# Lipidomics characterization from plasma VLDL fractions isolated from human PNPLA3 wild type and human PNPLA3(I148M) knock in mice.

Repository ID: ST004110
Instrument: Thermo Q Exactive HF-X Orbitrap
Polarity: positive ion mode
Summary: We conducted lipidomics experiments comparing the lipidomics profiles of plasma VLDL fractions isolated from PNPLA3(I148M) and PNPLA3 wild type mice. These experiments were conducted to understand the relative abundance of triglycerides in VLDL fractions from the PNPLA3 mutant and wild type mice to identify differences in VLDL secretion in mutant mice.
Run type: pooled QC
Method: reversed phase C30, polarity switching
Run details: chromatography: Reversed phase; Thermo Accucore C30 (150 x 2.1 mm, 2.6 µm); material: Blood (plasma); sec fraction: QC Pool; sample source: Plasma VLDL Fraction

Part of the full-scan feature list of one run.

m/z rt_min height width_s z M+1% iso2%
353.9358 0.74 2.5e6 41 1 4 -
217.1046 1.01 1.9e7 7 1 8 1
241.0833 1.01 7.1e6 7 1 9 -
261.1306 1.01 4.0e6 6 1 11 -
226.0837 1.01 3.5e6 6 1 9 -
202.1801 1.01 3.5e6 5 1 10 -
222.0524 1.01 2.1e6 6 1 7 -
239.1489 1.01 2.0e6 13 - - -
225.0633 1.01 1.2e6 6 - - -
327.2501 1.02 1.4e6 12 - - -
244.0344 1.05 5.3e6 7 1 7 -
203.0078 1.05 4.3e6 7 1 5 -
239.1113 1.07 1.2e6 11 - - -
215.1253 1.08 8.6e6 7 1 11 -
243.1201 1.10 1.2e6 7 1 12 -
257.1356 1.12 7.4e6 7 1 11 2
273.1669 1.12 5.4e6 7 1 11 -
233.0783 1.12 2.6e6 10 1 15 -
229.1409 1.13 5.8e6 8 1 12 -
224.1855 1.13 1.9e6 11 1 11 39
251.1852 1.13 1.8e6 9 1 11 -
271.1513 1.13 1.3e6 15 1 10 -
299.1098 1.15 3.3e7 9 1 14 2
277.1279 1.15 5.3e6 10 1 14 -
294.1544 1.15 3.4e6 10 1 11 -
207.1590 1.15 3.3e6 10 1 10 -
261.1095 1.19 9.5e6 10 1 14 -
322.1857 1.21 3.0e6 10 - - -
228.1957 1.26 1.5e6 14 1 15 -
207.1702 1.30 1.4e6 12 - - -
317.1357 1.31 1.7e6 11 1 17 -
299.1825 1.34 1.4e6 9 1 14 -
225.1959 1.38 1.6e6 7 1 13 -
337.1042 1.39 9.3e6 10 - - -
244.2058 1.40 1.4e7 5 1 18 2
332.1489 1.44 2.2e6 9 1 22 -
338.1075 1.44 2.0e6 10 1 12 -
230.2478 1.57 1.4e6 9 1 17 -
306.2636 1.65 2.6e6 8 1 18 -
343.1538 1.76 2.3e6 11 1 23 3
365.1358 1.78 1.0e7 11 1 23 3
360.1803 1.78 3.2e6 11 1 23 4
388.2115 1.78 1.7e6 11 1 24 -
267.1718 1.87 4.9e6 9 1 15 -
353.9359 1.96 2.6e6 247 - - -
399.2505 1.96 1.4e6 11 1 19 -
279.1589 2.02 3.9e6 10 1 18 -
431.4207 2.11 7.4e6 10 1 29 5
494.3241 2.27 1.2e6 12 1 28 -
457.4362 2.28 6.5e6 14 1 30 5
568.3399 2.28 3.4e6 13 1 33 7
425.2143 2.31 1.5e6 10 1 22 -
544.3400 2.43 5.8e6 12 1 31 6
424.3631 2.45 1.4e6 14 1 24 -
380.3369 2.49 2.1e6 12 1 24 -
214.2165 2.49 1.8e6 194 - - -
520.3400 2.51 1.4e7 11 1 28 5
336.3105 2.51 1.6e6 13 1 23 -
459.4519 3.06 7.9e6 9 1 30 5
600.4683 3.11 1.4e6 16 1 36 6
518.3219 3.17 1.5e6 10 1 29 -
496.3398 3.18 9.4e7 10 1 28 5
284.2946 3.18 3.8e6 188 - - -
556.4421 3.18 1.3e6 18 - - -
512.4158 3.20 1.2e6 20 1 35 10
529.3995 3.36 5.1e7 10 1 28 5
528.3934 3.36 3.3e6 11 - - -
464.3583 3.36 2.0e6 12 1 29 6
522.3558 3.38 1.3e7 12 1 29 6
487.3524 3.50 3.0e6 9 1 25 4
488.2890 3.50 1.3e6 13 1 35 -
636.4237 3.83 2.7e6 20 1 37 8
524.3713 4.50 3.5e6 12 1 31 6
628.4996 4.72 1.3e6 20 1 39 -
584.4734 4.78 1.5e6 28 1 33 8
540.4472 4.85 1.6e6 28 1 35 7
354.3000 4.85 1.2e6 10 1 20 -
524.3714 4.91 5.1e7 10 1 30 6
496.4208 4.93 1.4e6 19 1 30 7
452.3945 5.01 1.2e6 17 1 24 -
284.2945 6.44 4.1e6 17 1 20 2
526.4315 6.81 2.1e6 294 - - -
570.4577 6.81 2.0e6 75 - - -
391.2839 6.82 3.8e6 9 1 25 -
413.2659 6.82 3.2e6 10 1 26 -
614.4839 6.82 1.7e6 73 - - -
658.5101 6.90 1.4e6 71 - - -
393.2974 6.94 1.9e6 6 1 21 -
482.4052 7.15 1.9e6 336 1 33 7
746.6766 7.16 1.4e6 46 - - -
721.5853 7.28 1.5e6 113 1 48 -
723.6011 7.30 1.4e7 114 1 50 13
701.6193 7.31 2.9e7 46 1 48 -
665.5978 7.31 2.7e6 44 - - -
683.6085 7.31 2.2e6 45 1 54 -
789.6830 7.31 2.0e6 49 1 48 -
699.6038 7.31 2.0e6 94 - - -
745.6568 7.31 1.7e6 50 - - -
703.6305 7.37 1.0e7 108 - - -
681.6506 7.43 1.2e7 45 1 45 12
312.3257 7.65 1.2e6 7 1 22 -
704.6351 7.72 3.9e6 107 - - -
338.3414 8.11 2.2e6 140 - - -
657.5932 10.24 4.4e6 42 1 46 -
680.5784 10.24 1.4e6 43 1 28 -
679.5751 10.30 3.0e6 39 - - -
780.5541 10.48 1.3e6 11 1 49 18
801.5985 10.49 3.0e6 10 1 44 12
804.5543 10.59 2.9e6 12 1 54 26
701.5617 10.61 3.7e6 9 1 40 8
854.5698 10.62 1.5e6 10 1 53 24
801.5984 10.96 3.0e6 11 1 47 15
830.5699 10.97 4.1e6 11 1 55 18
780.5540 10.97 3.1e6 11 1 49 13
493.4728 11.12 1.3e6 308 - - -
756.5541 11.21 1.0e7 18 1 47 13
689.5591 11.22 1.6e6 9 1 40 9
494.5658 11.25 2.4e6 9 1 40 7
806.5697 11.33 1.1e7 11 1 51 15
780.5542 11.50 4.9e6 11 1 50 -
782.5696 11.58 1.4e7 11 1 49 14
744.5542 11.93 2.6e6 10 1 46 -
756.5542 11.94 5.9e6 11 1 46 14
327.2503 11.96 1.6e6 222 - - -
703.6555 12.03 1.8e6 20 1 23 -
730.6841 12.06 2.2e6 10 - - -
686.6277 12.10 2.4e7 29 1 65 25
744.6713 12.10 1.7e6 23 - - -
770.5699 12.10 1.4e6 20 - - -
702.6515 12.12 5.1e6 29 - - -
703.5751 12.13 3.1e7 13 1 39 11
665.6555 12.13 1.7e7 25 1 47 -
647.6459 12.13 1.4e6 16 1 45 -
669.6202 12.13 1.4e6 28 - - -
743.6771 12.15 2.1e6 21 - - -
806.5698 12.19 3.2e8 12 1 52 14
685.6243 12.19 4.8e7 29 - - -
707.6061 12.19 4.5e7 25 1 48 12
773.6880 12.19 1.1e7 21 1 53 15
667.6136 12.19 1.0e7 29 1 50 -
729.6616 12.19 8.2e6 20 1 46 -
201.6436 12.19 2.9e6 11 2 14 -
859.7610 12.19 2.2e6 12 1 62 21
769.6918 12.19 1.7e6 12 - - -
731.6866 12.19 1.5e6 24 - - -
1392.2256 12.19 1.4e6 10 1 84 41
201.6375 12.20 2.8e6 13 2 18 -
745.6942 12.20 2.4e6 12 - - -
667.6609 12.20 2.0e6 20 1 18 -
201.8944 12.20 1.4e6 11 - - -
201.8883 12.20 1.4e6 13 - - -
770.6904 12.22 1.9e6 25 - - -
828.5514 12.23 1.2e7 11 1 50 16
810.5818 12.23 1.6e6 14 - - -
376.3952 12.26 1.0e7 6 1 32 4
755.5555 12.26 1.4e6 7 - - -
832.5852 12.28 6.0e7 10 1 54 16
854.5667 12.28 2.1e6 8 1 63 20
706.5380 12.28 1.6e6 9 1 32 -
681.5787 12.28 1.2e6 10 1 34 -
738.7095 12.29 1.3e6 8 - - -
760.6290 12.31 8.9e6 7 1 50 11
267.1061 12.31 8.6e6 14 - - -
253.0905 12.31 7.7e6 13 - - -
239.1113 12.31 7.2e6 15 1 9 -
225.0957 12.31 3.2e6 14 - - -
271.1513 12.31 2.2e6 223 - - -
217.1045 12.31 1.5e6 312 - - -
738.6472 12.32 2.6e8 9 1 45 12
521.5044 12.32 2.0e6 103 - - -
737.6411 12.34 1.1e7 8 - - -
369.3513 12.35 1.4e7 8 1 31 6
570.5473 12.37 8.4e7 7 1 40 9
759.5877 12.37 4.7e7 7 1 43 11
742.5608 12.37 1.3e7 6 1 41 12
764.5434 12.37 6.1e6 6 1 46 14
830.6248 12.37 2.9e6 7 1 44 -
346.3329 12.37 1.4e6 7 - - -
549.5358 12.37 1.3e6 24 1 53 -
569.5411 12.38 5.0e6 7 - - -
732.5539 12.39 8.2e6 13 1 46 12
739.5987 12.41 1.4e6 10 1 46 -
729.5910 12.42 1.5e6 11 1 43 -
764.5217 12.48 7.9e6 8 1 47 13
782.5697 12.57 3.9e8 9 1 50 14
804.5513 12.57 1.6e7 8 1 47 -
745.6561 12.57 2.6e6 13 - - -
790.5377 12.59 2.0e6 7 1 46 16
783.6389 12.59 1.3e6 6 - - -
725.6086 12.63 2.3e6 37 - - -
830.5669 12.65 1.8e6 13 1 53 -
679.5753 12.65 1.5e6 38 - - -
808.5852 12.66 6.0e7 12 1 52 16
721.5860 12.67 1.3e6 28 - - -
789.6832 12.75 2.6e6 16 - - -
820.5857 12.75 2.0e6 10 1 45 -
746.6584 12.75 1.2e6 42 - - -
780.5513 12.79 3.6e7 9 1 47 -
777.5420 12.79 1.2e6 8 2 84 -
758.5700 12.81 7.4e8 10 1 47 12
